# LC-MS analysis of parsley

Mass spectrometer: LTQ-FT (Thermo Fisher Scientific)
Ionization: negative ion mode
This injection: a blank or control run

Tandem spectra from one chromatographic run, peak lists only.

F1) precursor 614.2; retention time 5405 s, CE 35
mass_to_charge: [596.2,595.5,592.9,567.6,569.5,550.4,530.4,573.0,311.7,570.1]
i: [100,91,56,44,40,34,33,27,25,23]

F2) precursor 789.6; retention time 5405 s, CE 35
mass_to_charge: [771.2,457.9,789.9,780.5,742.8,631.8,459.4,443.4,493.9,743.6]
i: [100,43,39,32,28,25,21,21,15,14]

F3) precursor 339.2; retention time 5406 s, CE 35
mass_to_charge: [321.3,323.4,183.0,271.4,322.0,311.2,285.2,339.4,295.2,319.3]
i: [100,40,17,13,7,7,6,6,6,4]

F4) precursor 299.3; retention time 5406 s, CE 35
mass_to_charge: [281.2,264.0,261.9,253.3,262.9,255.3,237.2,283.0,227.3,279.2]
i: [100,54,53,42,25,19,18,13,12,11]

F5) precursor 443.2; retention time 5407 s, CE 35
mass_to_charge: [381.1,427.1,391.4,353.3,388.4,427.9,401.5,400.7,399.2,389.5]
i: [100,19,9,9,8,7,6,6,5,3]

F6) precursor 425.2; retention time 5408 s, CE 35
mass_to_charge: [406.7,381.4,407.6,370.9,335.4,353.2,379.3,408.2,145.3,356.9]
i: [100,94,92,92,78,77,75,40,37,25]

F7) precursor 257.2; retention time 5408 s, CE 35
mass_to_charge: [239.1,213.0,211.4,195.2,240.5,221.2,199.3,220.1,201.7,82.1]
i: [100,59,32,29,13,13,13,12,8,5]

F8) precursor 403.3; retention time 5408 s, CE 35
mass_to_charge: [387.4,359.2,341.4,389.4,361.5,388.3,313.3,223.4,259.4,331.4]
i: [100,32,26,10,5,5,4,4,3,2]

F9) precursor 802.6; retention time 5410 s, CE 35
mass_to_charge: [742.5,784.4,739.9,775.4,785.4,714.8,625.1,255.5,612.9,458.2]
i: [100,9,5,4,4,3,3,2,2,2]

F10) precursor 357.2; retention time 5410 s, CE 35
mass_to_charge: [339.3,341.3,323.4,215.2,301.4,285.3,227.2,273.2,257.3,241.2]
i: [100,17,10,5,5,4,4,4,4,4]

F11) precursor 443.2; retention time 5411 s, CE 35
mass_to_charge: [387.4,425.2,389.4,353.4,293.1,355.5,159.9,211.3,335.3,305.2]
i: [100,91,63,47,41,32,28,24,24,23]

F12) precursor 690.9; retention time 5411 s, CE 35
mass_to_charge: [644.6,672.3,646.3,690.9,658.3,675.1,673.5,647.3,630.6,621.2]
i: [100,36,35,34,33,23,20,18,15,9]

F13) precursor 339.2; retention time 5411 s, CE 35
mass_to_charge: [321.2,323.3,295.2,271.3,183.0,285.0,339.0,321.9,313.1,196.9]
i: [100,34,18,12,9,6,6,5,5,4]

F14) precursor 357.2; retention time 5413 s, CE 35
mass_to_charge: [339.3,341.3,243.2,299.3,323.3,313.3,271.2,255.2,241.2,201.3]
i: [100,18,6,6,6,6,6,5,4,4]

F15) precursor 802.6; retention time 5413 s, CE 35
mass_to_charge: [742.6,756.4,783.9,784.9,433.1,766.3,780.7,792.8,744.8,740.7]
i: [100,33,28,13,13,11,10,8,5,5]

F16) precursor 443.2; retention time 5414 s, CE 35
mass_to_charge: [387.4,425.1,251.3,353.6,389.5,355.3,293.1,399.4,370.6,249.3]
i: [100,76,30,29,26,21,21,21,19,16]

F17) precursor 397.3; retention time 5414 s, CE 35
mass_to_charge: [379.2,343.3,325.4,353.5,361.8,352.8,313.4,361.1,380.0,351.7]
i: [100,47,16,12,11,10,9,8,8,7]

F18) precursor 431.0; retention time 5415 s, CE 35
mass_to_charge: [281.0,169.0,431.2,282.1,231.0,413.5,219.0,170.0,339.4,387.4]
i: [100,92,27,13,11,7,4,4,2,2]

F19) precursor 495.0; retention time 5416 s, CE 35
mass_to_charge: [431.1,432.1,477.6]
i: [100,81,3]

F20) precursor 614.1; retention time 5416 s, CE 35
mass_to_charge: [567.3,595.2,598.0,568.1,545.9,596.5,333.3,481.3,568.9,577.5]
i: [100,96,57,47,47,45,42,35,34,33]

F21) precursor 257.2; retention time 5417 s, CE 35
mass_to_charge: [239.1,211.2,212.9,237.2,195.2,239.9,220.0,185.4,221.1,221.9]
i: [100,65,44,21,19,19,18,15,13,12]

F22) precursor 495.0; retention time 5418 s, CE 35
mass_to_charge: [432.1,431.1,477.4,459.0]
i: [100,21,4,2]

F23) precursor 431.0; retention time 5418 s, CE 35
mass_to_charge: [281.1,168.9,431.1,231.0,282.1,413.7,385.4,170.0,416.1,413.0]
i: [100,96,23,11,7,5,4,4,3,3]

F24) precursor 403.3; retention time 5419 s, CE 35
mass_to_charge: [385.6,357.2,387.0,384.8,339.2,149.1,363.3,315.4,367.2,301.2]
i: [100,80,80,77,68,24,18,18,18,17]

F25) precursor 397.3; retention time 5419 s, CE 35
mass_to_charge: [379.1,343.4,379.9,353.0,335.1,361.1,362.0,267.3,325.5,339.0]
i: [100,74,57,28,18,13,13,12,11,11]

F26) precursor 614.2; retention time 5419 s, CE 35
mass_to_charge: [596.2,569.8,597.1,359.1,567.2,541.1,550.4,595.3,568.6,567.9]
i: [100,80,38,33,30,27,25,22,21,20]

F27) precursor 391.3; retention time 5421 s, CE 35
mass_to_charge: [345.3,373.5,327.4,374.6,372.7,337.2,355.2,391.1]
i: [100,38,20,6,6,5,3,2]

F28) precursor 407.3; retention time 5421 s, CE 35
mass_to_charge: [389.4,343.4]
i: [100,6]

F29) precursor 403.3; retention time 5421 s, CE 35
mass_to_charge: [385.2,387.5,339.3,357.0,341.5,311.3,371.1,243.0,321.2,376.0]
i: [100,89,57,47,16,8,6,6,6,4]

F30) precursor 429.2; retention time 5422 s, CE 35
mass_to_charge: [341.5,411.2,339.3,343.1,412.1,325.2,385.6,391.0,382.6,367.3]
i: [100,98,87,73,62,35,35,33,28,21]
